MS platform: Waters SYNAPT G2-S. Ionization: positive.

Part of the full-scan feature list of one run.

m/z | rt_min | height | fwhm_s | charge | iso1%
556.688 | 9.57 | 6.0e2 | 12 | - | -
277.216 | 9.57 | 5.7e2 | 12 | - | -
335.220 | 9.59 | 3.8e2 | 3 | - | -
293.210 | 9.63 | 4.0e2 | 3 | - | -
140.003 | 9.63 | 4.3e2 | 5 | - | -
513.663 | 9.63 | 4.1e2 | 3 | - | -
399.217 | 9.64 | 4.3e2 | 7 | - | -
385.238 | 9.65 | 6.0e2 | 12 | - | -
335.219 | 9.65 | 4.7e2 | 9 | - | -
343.230 | 9.65 | 3.0e2 | 2 | - | -
770.124 | 9.65 | 5.2e2 | 6 | - | -
629.549 | 9.68 | 4.0e2 | 1 | - | -
953.293 | 9.68 | 3.5e2 | 2 | - | -
531.169 | 9.68 | 3.9e2 | 6 | - | -
524.172 | 9.69 | 6.0e2 | 3 | - | -
1060.323 | 9.69 | 5.7e2 | 2 | - | -
357.278 | 9.69 | 5.0e2 | 2 | - | -
277.216 | 9.70 | 4.9e2 | 9 | - | -
385.565 | 9.70 | 4.0e2 | 2 | - | -
124.025 | 9.72 | 4.9e2 | 12 | - | -
530.669 | 9.73 | 4.5e2 | 7 | - | -
635.309 | 9.74 | 5.5e2 | 9 | - | -
226.218 | 9.74 | 5.4e2 | 8 | - | -
533.648 | 9.74 | 6.2e2 | 4 | - | -
346.278 | 9.74 | 5.6e2 | 4 | - | -
494.619 | 9.74 | 3.0e2 | 4 | - | -
329.251 | 9.74 | 2.8e2 | 3 | - | -
553.330 | 9.78 | 3.6e2 | 6 | - | -
618.304 | 9.79 | 3.2e2 | 4 | - | -
513.239 | 9.80 | 4.7e2 | 5 | - | -
535.221 | 9.80 | 4.2e2 | 4 | - | -
669.317 | 9.80 | 3.0e2 | 4 | - | -
657.292 | 9.81 | 3.2e2 | 7 | - | -
345.301 | 9.83 | 3.6e2 | 3 | - | -
770.125 | 9.84 | 2.8e2 | 3 | - | -
111.092 | 9.85 | 3.1e2 | 6 | - | -
194.118 | 9.85 | 4.0e2 | 5 | - | -
183.175 | 9.85 | 3.4e2 | 5 | - | -
691.299 | 9.85 | 2.9e2 | 8 | - | -
633.299 | 9.85 | 2.2e2 | 3 | - | -
429.039 | 9.85 | 5.8e2 | 4 | - | -
262.213 | 9.85 | 3.5e2 | 4 | - | -
533.659 | 9.86 | 5.0e2 | 7 | - | -
494.622 | 9.86 | 3.9e2 | 2 | - | -
327.233 | 9.86 | 3.5e2 | 1 | - | -
307.272 | 9.86 | 6.0e2 | 4 | - | -
171.149 | 9.87 | 2.3e2 | 7 | - | -
524.678 | 9.87 | 3.6e2 | 4 | - | -
225.196 | 9.87 | 4.5e2 | 4 | - | -
577.522 | 9.88 | 3.1e2 | 1 | - | -
521.344 | 9.88 | 4.9e2 | 5 | - | -
541.642 | 9.88 | 4.0e2 | 4 | - | -
435.269 | 9.89 | 5.2e2 | 4 | - | -
293.210 | 9.91 | 4.8e2 | 3 | - | -
226.217 | 9.92 | 3.1e2 | 15 | - | -
383.252 | 9.92 | 4.9e2 | 6 | - | -
307.274 | 9.92 | 3.8e2 | 3 | - | -
419.275 | 9.92 | 3.1e2 | 3 | - | -
533.656 | 9.93 | 4.6e2 | 3 | - | -
183.175 | 9.93 | 2.9e2 | 10 | - | -
343.230 | 9.93 | 2.5e2 | 1 | - | -
323.267 | 9.94 | 4.3e2 | 3 | - | -
277.216 | 9.94 | 3.7e2 | 6 | - | -
443.293 | 9.94 | 5.3e2 | 18 | - | -
170.129 | 9.94 | 2.9e2 | 1 | - | -
515.674 | 9.96 | 5.6e2 | 4 | - | -
952.295 | 9.96 | 5.2e2 | 6 | - | -
429.040 | 9.96 | 4.2e2 | 2 | - | -
385.238 | 9.96 | 6.2e2 | 7 | - | -
635.313 | 9.96 | 4.5e2 | 11 | - | -
1046.331 | 9.96 | 5.5e2 | 3 | - | -
604.539 | 9.96 | 4.4e2 | 6 | - | -
279.231 | 9.96 | 3.4e2 | 8 | - | -
617.301 | 9.97 | 5.5e2 | 5 | - | -
124.025 | 10.01 | 3.8e2 | 11 | - | -
343.230 | 10.01 | 3.6e2 | 2 | - | -
577.524 | 10.02 | 2.5e2 | 5 | - | -
690.268 | 10.02 | 2.0e2 | 4 | - | -
476.654 | 10.03 | 6.2e2 | 3 | - | -
383.224 | 10.03 | 5.4e2 | 9 | - | -
341.094 | 10.03 | 4.9e2 | 11 | - | -
553.333 | 10.03 | 5.2e2 | 2 | - | -
335.219 | 10.03 | 2.5e2 | 5 | - | -
327.235 | 10.03 | 4.5e2 | 3 | - | -
171.150 | 10.04 | 3.3e2 | 8 | - | -
770.124 | 10.05 | 2.5e2 | 3 | - | -
523.667 | 10.05 | 6.1e2 | 2 | - | -
476.647 | 10.05 | 5.8e2 | 2 | - | -
159.059 | 10.05 | 2.7e2 | 6 | - | -
1029.342 | 10.05 | 2.5e2 | 2 | - | -
346.278 | 10.06 | 2.5e2 | 2 | - | -
385.240 | 10.07 | 3.8e2 | 2 | - | -
673.292 | 10.08 | 3.8e2 | 7 | - | -
435.269 | 10.08 | 3.0e2 | 5 | - | -
1034.391 | 10.08 | 2.8e2 | 2 | - | -
707.564 | 10.08 | 3.9e2 | 5 | - | -
769.130 | 10.09 | 5.4e2 | 7 | - | -
553.328 | 10.10 | 3.8e2 | 4 | - | -
367.284 | 10.10 | 3.6e2 | 4 | - | -
279.233 | 10.10 | 2.5e2 | 4 | - | -
652.310 | 10.10 | 5.8e2 | 13 | - | -
533.659 | 10.10 | 3.7e2 | 3 | - | -
385.238 | 10.10 | 3.2e2 | 7 | - | -
510.692 | 10.10 | 1.9e2 | 1 | - | -
272.258 | 10.11 | 4.7e2 | 5 | - | -
399.217 | 10.11 | 1.7e2 | 3 | - | -
307.271 | 10.12 | 2.8e2 | 7 | - | -
293.211 | 10.12 | 4.7e2 | 4 | - | -
329.252 | 10.12 | 4.6e2 | 7 | - | -
429.039 | 10.12 | 4.0e2 | 8 | - | -
367.281 | 10.12 | 3.7e2 | 1 | - | -
187.145 | 10.13 | 3.5e2 | 6 | - | -
333.205 | 10.13 | 2.6e2 | 2 | - | -
171.149 | 10.13 | 2.6e2 | 4 | - | -
128.954 | 10.13 | 2.5e2 | 2 | - | -
385.066 | 10.13 | 5.5e2 | 16 | - | -
633.303 | 10.13 | 5.0e2 | 2 | - | -
530.665 | 10.13 | 1.7e2 | 2 | - | -
111.092 | 10.16 | 5.3e2 | 14 | - | -
327.235 | 10.16 | 4.8e2 | 10 | - | -
261.127 | 10.16 | 3.3e2 | 2 | - | -
909.545 | 10.16 | 3.1e2 | 4 | - | -
335.219 | 10.16 | 2.6e2 | 2 | - | -
515.677 | 10.16 | 4.8e2 | 3 | - | -
183.176 | 10.17 | 2.0e2 | 2 | - | -
124.025 | 10.17 | 3.1e2 | 17 | - | -
1045.332 | 10.17 | 5.1e2 | 6 | - | -
383.251 | 10.17 | 4.9e2 | 7 | - | -
226.216 | 10.17 | 3.7e2 | 8 | - | -
634.304 | 10.17 | 3.5e2 | 3 | - | -
615.292 | 10.19 | 3.3e2 | 2 | - | -
301.074 | 10.19 | 3.0e2 | 3 | - | -
651.295 | 10.20 | 4.0e2 | 2 | - | -
674.294 | 10.20 | 2.5e2 | 3 | - | -
279.233 | 10.20 | 4.1e2 | 13 | - | -
170.129 | 10.20 | 3.3e2 | 10 | - | -
333.206 | 10.20 | 3.2e2 | 4 | - | -
790.104 | 10.20 | 2.2e2 | 4 | - | -
385.240 | 10.21 | 2.6e2 | 3 | - | -
615.285 | 10.21 | 5.6e2 | 5 | - | -
911.561 | 10.21 | 2.7e2 | 4 | - | -
1047.350 | 10.21 | 2.7e2 | 5 | - | -
553.335 | 10.21 | 2.1e2 | 5 | - | -
513.240 | 10.22 | 3.0e2 | 5 | - | -
343.231 | 10.24 | 4.9e2 | 5 | - | -
171.149 | 10.24 | 3.5e2 | 10 | - | -
341.094 | 10.25 | 3.1e2 | 8 | - | -
410.026 | 10.25 | 2.7e2 | 4 | - | -
1104.388 | 10.26 | 4.0e2 | 6 | 1 | 76
369.255 | 10.26 | 2.7e2 | 3 | - | -
383.220 | 10.27 | 3.5e2 | 5 | - | -
150.113 | 10.27 | 2.2e2 | 2 | - | -
367.284 | 10.27 | 3.9e2 | 9 | - | -
652.305 | 10.27 | 2.4e2 | 2 | - | -
530.663 | 10.27 | 1.4e2 | 1 | - | -
385.237 | 10.28 | 5.6e2 | 3 | - | -
1046.347 | 10.28 | 4.9e2 | 3 | - | -
419.272 | 10.28 | 1.9e2 | 3 | - | -
708.574 | 10.28 | 1.8e2 | 1 | - | -
259.254 | 10.28 | 3.1e2 | 8 | - | -
521.341 | 10.28 | 4.0e2 | 9 | - | -
124.088 | 10.28 | 2.4e2 | 5 | - | -
490.669 | 10.29 | 3.7e2 | 3 | - | -
631.560 | 10.29 | 2.5e2 | 5 | - | -
628.545 | 10.29 | 5.7e2 | 2 | - | -
979.315 | 10.29 | 4.2e2 | 3 | - | -
553.331 | 10.29 | 3.4e2 | 6 | - | -
909.550 | 10.29 | 3.1e2 | 5 | - | -
523.171 | 10.29 | 2.6e2 | 3 | - | -
281.247 | 10.30 | 3.2e2 | 3 | - | -
307.272 | 10.30 | 2.8e2 | 7 | - | -
345.247 | 10.30 | 2.0e2 | 4 | - | -
659.310 | 10.30 | 2.4e2 | 3 | - | -
630.557 | 10.30 | 4.8e2 | 1 | - | -
790.111 | 10.30 | 1.8e2 | 3 | - | -
329.251 | 10.31 | 4.0e2 | 12 | - | -
707.566 | 10.32 | 3.9e2 | 5 | - | -
194.118 | 10.32 | 3.5e2 | 5 | - | -
256.965 | 10.32 | 2.0e2 | 3 | - | -
383.255 | 10.33 | 4.0e2 | 4 | - | -
1046.356 | 10.33 | 2.4e2 | 4 | - | -
523.671 | 10.33 | 4.8e2 | 4 | - | -
522.673 | 10.33 | 4.2e2 | 3 | - | -
284.333 | 10.33 | 4.1e2 | 4 | - | -
1045.333 | 10.33 | 2.8e2 | 4 | - | -
242.237 | 10.34 | 3.0e2 | 4 | - | -
383.248 | 10.35 | 5.7e2 | 4 | - | -
537.336 | 10.35 | 3.8e2 | 8 | - | -
683.500 | 10.35 | 3.4e2 | 6 | - | -
652.312 | 10.35 | 2.9e2 | 6 | - | -
345.245 | 10.35 | 2.8e2 | 2 | - | -
615.285 | 10.36 | 4.3e2 | 5 | - | -
601.303 | 10.37 | 4.8e2 | 3 | - | -
911.561 | 10.37 | 2.4e2 | 8 | - | -
161.060 | 10.37 | 1.9e2 | 5 | - | -
812.535 | 10.37 | 3.3e2 | 1 | - | -
636.317 | 10.37 | 5.2e2 | 8 | - | -
515.674 | 10.37 | 2.7e2 | 1 | - | -
150.112 | 10.37 | 2.6e2 | 4 | - | -
631.561 | 10.37 | 2.1e2 | 2 | - | -
429.039 | 10.38 | 3.0e2 | 4 | - | -
510.686 | 10.38 | 2.6e2 | 5 | - | -
524.176 | 10.38 | 3.1e2 | 3 | - | -
333.204 | 10.38 | 2.8e2 | 4 | - | -
159.059 | 10.39 | 3.6e2 | 2 | - | -
327.235 | 10.39 | 3.3e2 | 2 | - | -
187.145 | 10.39 | 4.6e2 | 5 | - | -
770.118 | 10.39 | 3.1e2 | 6 | - | -
615.290 | 10.39 | 2.9e2 | 3 | - | -
225.195 | 10.39 | 2.6e2 | 1 | - | -
522.667 | 10.39 | 3.9e2 | 3 | - | -
521.643 | 10.39 | 3.9e2 | 1 | - | -
675.300 | 10.39 | 2.5e2 | 3 | - | -
1044.323 | 10.39 | 2.3e2 | 7 | - | -
321.242 | 10.39 | 2.2e2 | 3 | - | -
657.295 | 10.40 | 4.0e2 | 9 | - | -
518.198 | 10.40 | 3.2e2 | 3 | - | -
376.259 | 10.40 | 3.6e2 | 5 | - | -
441.278 | 10.40 | 3.1e2 | 2 | - | -
82.998 | 10.40 | 2.9e2 | 3 | - | -
503.675 | 10.40 | 5.1e2 | 6 | - | -
521.339 | 10.40 | 2.9e2 | 4 | - | -
385.240 | 10.40 | 2.8e2 | 3 | 3 | 81
1026.325 | 10.42 | 4.9e2 | 4 | - | -
183.114 | 10.42 | 2.0e2 | 3 | - | -
333.206 | 10.42 | 2.0e2 | 3 | - | -
339.228 | 10.42 | 1.9e2 | 3 | - | -
553.334 | 10.42 | 3.5e2 | 6 | - | -
1030.345 | 10.42 | 3.4e2 | 8 | - | -
170.129 | 10.42 | 3.3e2 | 12 | - | -
497.342 | 10.42 | 2.6e2 | 3 | - | -
620.318 | 10.43 | 3.2e2 | 4 | - | -
616.464 | 10.44 | 1.8e2 | 7 | - | -
515.676 | 10.44 | 5.7e2 | 1 | - | -
523.678 | 10.44 | 3.0e2 | 3 | - | -
523.168 | 10.44 | 2.8e2 | 2 | - | -
279.231 | 10.44 | 4.7e2 | 5 | - | -
619.325 | 10.44 | 4.4e2 | 3 | - | -
510.684 | 10.44 | 3.0e2 | 2 | - | -
812.544 | 10.44 | 2.8e2 | 8 | - | -
341.306 | 10.44 | 2.2e2 | 1 | - | -
980.328 | 10.45 | 4.5e2 | 4 | - | -
503.668 | 10.45 | 3.6e2 | 4 | - | -
770.128 | 10.45 | 2.4e2 | 3 | - | -
323.266 | 10.45 | 2.2e2 | 7 | - | -
230.250 | 10.45 | 5.0e2 | 1 | - | -
329.254 | 10.45 | 3.2e2 | 4 | - | -
720.190 | 10.45 | 3.0e2 | 6 | - | -
517.694 | 10.45 | 5.4e2 | 7 | - | -
284.331 | 10.48 | 4.1e2 | 17 | - | -
651.314 | 10.48 | 3.3e2 | 3 | - | -
140.002 | 10.49 | 5.4e2 | 5 | - | -
521.344 | 10.49 | 2.6e2 | 5 | - | -
329.251 | 10.50 | 5.0e2 | 22 | - | -
614.720 | 10.50 | 3.7e2 | 3 | - | -
951.285 | 10.50 | 3.1e2 | 2 | - | -
720.684 | 10.50 | 2.1e2 | 4 | - | -
637.314 | 10.50 | 1.9e2 | 4 | - | -
259.256 | 10.50 | 3.4e2 | 2 | - | -
515.671 | 10.50 | 3.3e2 | 6 | - | -
194.120 | 10.51 | 3.6e2 | 6 | - | -
652.309 | 10.51 | 2.9e2 | 6 | - | -
595.330 | 10.51 | 2.5e2 | 2 | - | -
517.697 | 10.51 | 6.2e2 | 1 | - | -
124.025 | 10.51 | 3.4e2 | 5 | - | -
790.102 | 10.51 | 2.7e2 | 6 | - | -
669.539 | 10.51 | 2.2e2 | 1 | - | -
1020.365 | 10.51 | 1.5e2 | 2 | - | -
345.246 | 10.52 | 3.7e2 | 3 | - | -
301.074 | 10.52 | 1.7e2 | 3 | - | -
369.243 | 10.52 | 3.2e2 | 5 | - | -
469.353 | 10.52 | 2.6e2 | 2 | - | -
911.552 | 10.52 | 3.8e2 | 2 | - | -
885.546 | 10.52 | 3.0e2 | 2 | - | -
171.150 | 10.53 | 3.7e2 | 7 | - | -
538.338 | 10.53 | 1.7e2 | 2 | - | -
517.693 | 10.53 | 5.6e2 | 2 | - | -
720.186 | 10.53 | 4.7e2 | 3 | - | -
601.313 | 10.53 | 4.3e2 | 2 | - | -
1029.326 | 10.53 | 2.6e2 | 7 | - | -
617.307 | 10.53 | 5.9e2 | 2 | - | -
490.165 | 10.53 | 5.2e2 | 3 | - | -
523.676 | 10.53 | 3.2e2 | 3 | - | -
509.346 | 10.53 | 3.0e2 | 3 | - | -
341.307 | 10.53 | 2.0e2 | 2 | - | -
124.088 | 10.53 | 1.9e2 | 3 | - | -
595.338 | 10.54 | 4.7e2 | 2 | - | -
385.238 | 10.54 | 2.8e2 | 4 | - | -
183.194 | 10.54 | 2.0e2 | 5 | - | -
1026.319 | 10.54 | 4.3e2 | 3 | - | -
909.554 | 10.54 | 4.2e2 | 3 | - | -
293.210 | 10.54 | 3.0e2 | 11 | - | -
437.288 | 10.54 | 1.6e2 | 1 | - | -
615.286 | 10.54 | 4.1e2 | 9 | - | -
1034.383 | 10.54 | 3.9e2 | 2 | - | -
319.226 | 10.54 | 2.8e2 | 2 | - | -
333.204 | 10.54 | 2.5e2 | 3 | - | -
259.255 | 10.54 | 2.4e2 | 1 | - | -
187.145 | 10.55 | 4.7e2 | 3 | - | -
950.281 | 10.55 | 4.6e2 | 1 | - | -
518.198 | 10.55 | 3.8e2 | 12 | - | -
633.294 | 10.56 | 3.7e2 | 21 | - | -
528.180 | 10.56 | 4.4e2 | 11 | - | -
161.060 | 10.56 | 1.9e2 | 3 | - | -
522.671 | 10.58 | 2.2e2 | 7 | - | -
691.348 | 10.61 | 6.2e2 | 10 | - | -
537.335 | 10.61 | 4.7e2 | 20 | - | -
254.249 | 10.61 | 4.6e2 | 32 | - | -
151.148 | 10.61 | 4.5e2 | 9 | - | -
1044.331 | 10.61 | 2.9e2 | 10 | - | -
109.102 | 10.64 | 6.0e2 | 20 | - | -
175.149 | 10.64 | 5.3e2 | 16 | - | -
330.060 | 10.64 | 5.3e2 | 29 | - | -
750.112 | 10.64 | 5.2e2 | 13 | - | -
1042.339 | 10.64 | 4.9e2 | 8 | - | -
1028.319 | 10.64 | 4.6e2 | 12 | - | -
149.134 | 10.64 | 4.4e2 | 12 | - | -
1032.089 | 10.64 | 4.4e2 | 12 | - | -
135.117 | 10.64 | 4.0e2 | 19 | - | -
243.117 | 10.64 | 3.6e2 | 12 | - | -
536.150 | 10.64 | 3.2e2 | 17 | - | -
690.268 | 10.64 | 3.2e2 | 27 | - | -
602.312 | 10.64 | 2.6e2 | 17 | - | -
1031.799 | 10.64 | 2.6e2 | 12 | 3 | 157
618.306 | 10.68 | 6.1e2 | 23 | - | -
1031.252 | 10.68 | 4.6e2 | 22 | - | -
515.172 | 10.68 | 4.4e2 | 29 | - | -
121.101 | 10.68 | 3.6e2 | 17 | - | -
97.102 | 10.68 | 2.9e2 | 14 | - | -
343.228 | 10.68 | 2.9e2 | 25 | - | -
1031.103 | 10.68 | 2.8e2 | 12 | 3 | 111
1032.259 | 10.73 | 5.6e2 | 12 | - | -
516.153 | 10.73 | 3.7e2 | 24 | - | -
1031.842 | 10.73 | 2.8e2 | 17 | - | -
1032.042 | 10.73 | 2.6e2 | 18 | - | -
1052.823 | 10.73 | 2.5e2 | 14 | - | -
1030.837 | 10.73 | 2.2e2 | 12 | - | -
1030.811 | 10.73 | 1.9e2 | 11 | - | -
694.372 | 10.75 | 4.7e2 | 13 | - | -
527.661 | 10.75 | 4.5e2 | 16 | - | -
1032.589 | 10.75 | 3.2e2 | 17 | - | -
133.101 | 10.75 | 2.9e2 | 16 | - | -
189.165 | 10.78 | 3.0e2 | 15 | - | -
1069.295 | 10.81 | 5.8e2 | 9 | 1 | 68
1032.560 | 10.81 | 4.7e2 | 7 | - | -
489.664 | 10.81 | 4.2e2 | 9 | - | -
1045.347 | 10.81 | 2.2e2 | 14 | - | -
537.662 | 10.85 | 4.9e2 | 16 | - | -
641.292 | 10.85 | 4.8e2 | 20 | - | -
627.310 | 10.87 | 5.6e2 | 5 | - | -
497.346 | 10.87 | 3.6e2 | 19 | - | -
140.003 | 10.87 | 2.5e2 | 32 | - | -
674.506 | 10.87 | 2.5e2 | 12 | - | -
124.025 | 10.87 | 2.2e2 | 30 | - | -
1071.809 | 10.87 | 4.9e2 | 28 | - | -
1075.337 | 10.87 | 3.1e2 | 12 | - | -
226.217 | 10.87 | 2.4e2 | 15 | - | -
659.311 | 10.88 | 4.6e2 | 32 | - | -
1070.315 | 10.88 | 4.5e2 | 19 | - | -
572.318 | 10.88 | 4.5e2 | 25 | - | -
83.086 | 10.88 | 3.6e2 | 6 | - | -
787.490 | 10.88 | 3.4e2 | 15 | - | -
1032.417 | 10.88 | 3.4e2 | 5 | - | -
771.135 | 10.88 | 3.3e2 | 7 | - | -
561.215 | 10.88 | 3.3e2 | 5 | - | -
659.359 | 10.88 | 2.8e2 | 1 | - | -
345.277 | 10.88 | 5.0e2 | 12 | - | -
659.282 | 10.88 | 4.1e2 | 14 | - | -
925.507 | 10.88 | 3.2e2 | 5 | - | -
788.543 | 10.88 | 2.7e2 | 14 | - | -
516.471 | 10.88 | 2.6e2 | 3 | - | -
627.300 | 10.88 | 2.5e2 | 14 | - | -
912.569 | 10.88 | 2.3e2 | 9 | - | -
263.128 | 10.88 | 1.9e2 | 11 | - | -
527.668 | 10.89 | 6.2e2 | 6 | 2 | 74
677.368 | 10.89 | 4.8e2 | 18 | - | -
1073.363 | 10.89 | 3.6e2 | 1 | - | -
901.519 | 10.89 | 2.6e2 | 9 | - | -
1082.296 | 10.89 | 2.3e2 | 15 | - | -
978.322 | 10.89 | 5.6e2 | 14 | - | -
383.268 | 10.89 | 5.2e2 | 17 | - | -
507.172 | 10.89 | 4.2e2 | 11 | - | -
812.542 | 10.89 | 3.7e2 | 29 | - | -
1050.837 | 10.89 | 3.7e2 | 8 | - | -
1032.507 | 10.89 | 3.5e2 | 10 | - | -
339.228 | 10.89 | 2.4e2 | 10 | - | -
149.024 | 10.89 | 2.2e2 | 10 | - | -
1060.336 | 10.89 | 1.9e2 | 10 | - | -
1061.316 | 10.94 | 4.7e2 | 13 | - | -
285.289 | 10.94 | 4.3e2 | 22 | - | -
813.547 | 10.94 | 3.4e2 | 15 | - | -
497.346 | 10.94 | 2.3e2 | 12 | - | -
605.324 | 10.94 | 2.2e2 | 8 | - | -
515.716 | 10.94 | 2.1e2 | 7 | - | -
901.536 | 10.98 | 3.2e2 | 8 | - | -
1031.692 | 10.98 | 2.8e2 | 10 | - | -
655.259 | 10.98 | 2.2e2 | 18 | - | -
927.526 | 11.01 | 5.6e2 | 18 | - | -
641.304 | 11.01 | 3.5e2 | 27 | - | -
244.227 | 11.03 | 6.0e2 | 18 | - | -
